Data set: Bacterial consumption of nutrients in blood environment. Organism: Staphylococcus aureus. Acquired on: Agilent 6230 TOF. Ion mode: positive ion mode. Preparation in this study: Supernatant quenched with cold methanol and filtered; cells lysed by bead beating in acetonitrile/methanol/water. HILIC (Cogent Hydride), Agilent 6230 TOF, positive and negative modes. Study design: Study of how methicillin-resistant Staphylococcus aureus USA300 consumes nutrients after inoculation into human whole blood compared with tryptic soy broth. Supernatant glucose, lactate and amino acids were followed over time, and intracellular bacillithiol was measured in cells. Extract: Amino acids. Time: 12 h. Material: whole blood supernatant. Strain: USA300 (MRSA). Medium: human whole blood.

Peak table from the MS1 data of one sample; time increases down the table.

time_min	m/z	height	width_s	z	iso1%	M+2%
3.30	169.089	6.8e3	30	-	-	-
3.32	422.231	2.3e4	71	-	-	-
3.32	355.132	1.5e4	8	-	-	-
3.32	381.254	1.3e4	5	-	-	-
3.32	244.191	1.0e4	29	-	-	-
3.32	208.121	8.3e3	8	-	-	-
3.32	458.864	8.1e3	38	-	-	-
3.32	140.019	7.9e3	11	-	-	-
3.32	480.846	7.9e3	54	-	-	-
3.32	230.183	7.4e3	15	-	-	-
3.34	429.323	2.1e4	172	-	-	-
3.34	360.888	1.2e4	64	-	-	-
3.34	402.240	9.3e3	10	-	-	-
3.34	248.142	8.1e3	10	-	-	-
3.34	882.370	7.6e3	18	-	-	-
3.34	541.313	6.5e3	42	-	-	-
3.35	413.315	1.2e4	8	-	-	-
3.35	490.227	9.5e3	71	-	-	-
3.35	523.187	9.3e3	16	-	-	-
3.35	223.148	8.6e3	10	-	-	-
3.35	189.206	8.2e3	138	-	-	-
3.35	223.095	7.0e3	5	-	-	-
3.37	547.253	3.7e4	16	-	-	-
3.37	667.214	8.6e3	13	-	-	-
3.37	450.324	7.1e3	15	-	-	-
3.39	293.176	7.6e3	7	-	-	-
3.39	151.107	7.4e3	8	-	-	-
3.39	484.157	7.3e3	43	-	-	-
3.40	563.235	6.7e3	8	-	-	-
3.42	374.254	1.1e4	11	-	-	-
3.42	472.339	9.0e3	9	-	-	-
3.42	174.149	7.4e3	12	-	-	-
3.42	452.384	7.2e3	12	-	-	-
3.42	1172.518	7.2e3	212	-	-	-
3.42	470.374	7.1e3	94	-	-	-
3.42	636.420	7.0e3	41	-	-	-
3.42	449.251	6.6e3	9	-	-	-
3.44	245.100	3.1e4	11	-	-	-
3.44	267.083	3.1e4	11	-	-	-
3.44	318.192	3.0e4	11	-	-	-
3.44	440.243	2.4e4	151	-	-	-
3.44	305.167	1.9e4	38	-	-	-
3.44	473.348	1.5e4	196	-	-	-
3.44	449.195	1.1e4	9	-	-	-
3.44	457.436	1.0e4	137	-	-	-
3.44	283.058	1.0e4	10	-	-	-
3.44	501.376	9.9e3	134	-	-	-
3.44	244.194	7.8e3	25	-	-	-
3.44	165.143	7.3e3	32	-	-	-
3.44	144.116	6.7e3	8	-	-	-
3.44	590.445	6.5e3	115	-	-	-
3.45	148.129	2.8e4	40	-	-	-
3.45	308.111	1.0e4	10	-	-	-
3.45	451.309	6.4e3	17	-	-	-
3.47	382.276	1.8e4	14	-	-	-
3.47	243.115	1.6e4	12	-	-	-
3.47	457.351	1.5e4	184	-	-	-
3.47	1001.372	7.2e3	240	1	64	-
3.49	172.189	2.1e4	146	-	-	-
3.49	355.140	1.4e4	9	-	-	-
3.49	401.341	1.3e4	15	-	-	-
3.49	362.247	1.2e4	14	-	-	-
3.49	365.111	9.0e3	10	-	-	-
3.50	369.265	9.4e3	15	-	-	-
3.50	427.245	6.7e3	9	-	-	-
3.50	141.094	6.6e3	17	-	-	-
3.52	197.153	1.0e4	68	-	-	-
3.52	280.167	9.0e3	49	-	-	-
3.52	125.083	8.0e3	27	-	-	-
3.54	426.215	2.6e4	147	-	-	-
3.55	342.323	8.2e3	8	-	-	-
3.55	352.221	7.3e3	13	-	-	-
3.55	561.398	7.1e3	90	-	-	-
3.55	379.128	6.4e3	9	-	-	-
3.57	499.085	1.4e4	15	-	-	-
3.57	413.319	1.4e4	12	-	-	-
3.57	341.265	1.1e4	95	-	-	-
3.57	925.398	9.4e3	211	-	-	-
3.57	466.331	7.5e3	12	-	-	-
3.57	717.347	7.3e3	207	-	-	-
3.57	825.568	6.8e3	9	-	-	-
3.59	487.363	2.5e4	195	-	-	-
3.59	385.296	1.8e4	85	-	-	-
3.59	437.244	1.6e4	14	-	-	-
3.59	386.176	9.6e3	44	-	-	-
3.59	423.233	8.4e3	74	-	-	-
3.59	430.323	7.6e3	166	-	-	-
3.59	518.355	7.4e3	16	-	-	-
3.59	849.561	7.1e3	9	-	-	-
3.60	330.211	1.5e4	74	-	-	-
3.60	273.171	1.4e4	95	-	-	-
3.60	125.080	7.4e3	5	-	-	-
3.60	427.221	6.8e3	8	-	-	-
3.62	350.329	2.5e4	186	-	-	-
3.62	379.201	1.6e4	98	-	-	-
3.62	881.363	1.5e4	144	-	-	-
3.62	453.215	1.4e4	204	-	-	-
3.62	485.069	7.4e3	15	-	-	-
3.62	542.236	7.1e3	12	-	-	-
3.62	331.209	6.8e3	10	-	-	-
3.64	174.148	7.2e3	20	-	-	-
3.65	165.112	1.2e4	75	-	-	-
3.65	488.363	9.2e3	110	-	-	-
3.65	260.169	7.4e3	135	-	-	-
3.67	355.285	2.9e4	141	-	-	-
3.67	485.266	1.7e4	193	-	-	-
3.67	413.313	1.4e4	46	-	-	-
3.67	629.297	1.2e4	209	-	-	-
3.67	377.196	7.6e3	13	-	-	-
3.67	174.087	6.7e3	17	-	-	-
3.69	560.523	1.4e4	116	-	-	-
3.69	619.440	9.4e3	172	-	-	-
3.69	452.384	7.8e3	12	-	-	-
3.69	575.483	7.8e3	47	-	-	-
3.69	331.212	7.2e3	77	-	-	-
3.69	140.029	6.6e3	36	-	-	-
3.70	369.274	9.5e3	8	-	-	-
3.70	400.136	7.4e3	36	-	-	-
3.72	881.278	1.2e4	144	1	47	-
3.72	125.075	8.8e3	15	-	-	-
3.72	412.187	7.3e3	20	-	-	-
3.74	468.391	1.1e4	130	-	-	-
3.74	496.420	8.0e3	175	-	-	-
3.74	264.194	7.1e3	48	-	-	-
3.75	96.044	2.9e4	11	-	-	-
3.75	279.215	1.2e4	144	-	-	-
3.75	575.416	1.1e4	172	-	-	-
3.75	229.145	1.1e4	62	-	-	-
3.75	218.152	1.0e4	20	-	-	-
3.75	172.042	1.0e4	9	-	-	-
3.75	356.289	9.7e3	41	-	-	-
3.75	223.146	8.7e3	4	-	-	-
3.75	540.444	7.9e3	158	-	-	-
3.75	150.063	7.8e3	9	-	-	-
3.75	382.870	6.6e3	27	-	-	-
3.77	147.096	3.2e4	26	-	-	-
3.77	194.052	1.8e4	15	-	-	-
3.77	578.391	1.0e4	603	-	-	-
3.79	559.520	3.2e4	114	-	-	-
3.79	541.242	1.3e4	157	-	-	-
3.79	182.117	1.2e4	11	-	-	-
3.79	235.146	1.1e4	63	-	-	-
3.79	142.949	1.1e4	110	-	-	-
3.79	262.910	1.1e4	65	-	-	-
3.79	512.418	1.1e4	190	-	-	-
3.79	882.366	7.2e3	25	-	-	-
3.80	87.055	2.8e4	104	-	-	-
3.80	69.045	2.1e4	113	-	-	-
3.80	168.122	1.8e4	37	-	-	-
3.80	99.091	1.6e4	113	-	-	-
3.80	372.297	6.5e3	7	-	-	-
3.82	749.297	1.3e4	307	-	-	-
3.82	296.145	8.1e3	28	-	-	-
3.82	466.332	7.8e3	4	-	-	-
3.82	451.310	6.7e3	9	-	-	-
3.84	308.110	2.1e4	13	-	-	-
3.84	263.152	1.4e4	26	-	-	-
3.84	399.191	1.1e4	67	-	-	-
3.84	210.120	7.7e3	9	-	-	-
3.85	318.193	2.7e4	10	-	-	-
3.85	283.056	2.3e4	12	-	-	-
3.85	319.234	1.1e4	18	-	-	-
3.85	325.127	1.0e4	10	-	-	-
3.85	57.069	9.9e3	159	-	-	-
3.85	374.255	9.5e3	10	-	-	-
3.85	556.442	8.0e3	187	-	-	-
3.85	571.460	6.7e3	87	-	-	-
3.87	385.299	1.9e4	79	-	-	-
3.87	399.249	1.4e4	10	-	-	-
3.87	385.163	1.2e4	160	-	-	-
3.87	439.385	8.2e3	119	-	-	-
3.87	483.407	8.2e3	121	-	-	-
3.87	452.379	7.5e3	13	-	-	-
3.87	441.107	7.4e3	11	-	-	-
3.87	381.206	7.2e3	20	-	-	-
3.87	230.176	7.0e3	49	-	-	-
3.89	522.208	2.5e4	14	1	29	-
3.89	169.096	9.8e3	37	-	-	-
3.89	296.146	8.9e3	30	-	-	-
3.89	449.194	8.6e3	10	-	-	-
3.89	621.411	8.0e3	10	-	-	-
3.89	543.138	7.5e3	11	-	-	-
3.89	882.351	7.2e3	11	-	-	-
3.89	264.189	7.1e3	15	-	-	-
3.89	351.332	6.7e3	126	-	-	-
3.89	449.251	6.7e3	10	-	-	-
3.90	647.119	2.0e4	14	-	-	-
3.90	407.329	7.5e3	21	-	-	-
3.92	408.338	1.1e4	32	-	-	-
3.92	400.134	7.4e3	8	-	-	-
3.92	339.200	7.3e3	20	-	-	-
3.92	415.303	7.0e3	70	-	-	-
3.94	422.230	2.2e4	84	-	-	-
3.94	825.569	1.1e4	13	1	62	-
3.94	218.148	8.6e3	12	-	-	-
3.94	596.280	6.8e3	21	-	-	-
3.94	199.181	6.7e3	9	-	-	-
3.94	226.177	6.5e3	11	-	-	-
3.95	539.370	9.1e3	78	-	-	-
3.97	369.264	1.2e4	37	-	-	-
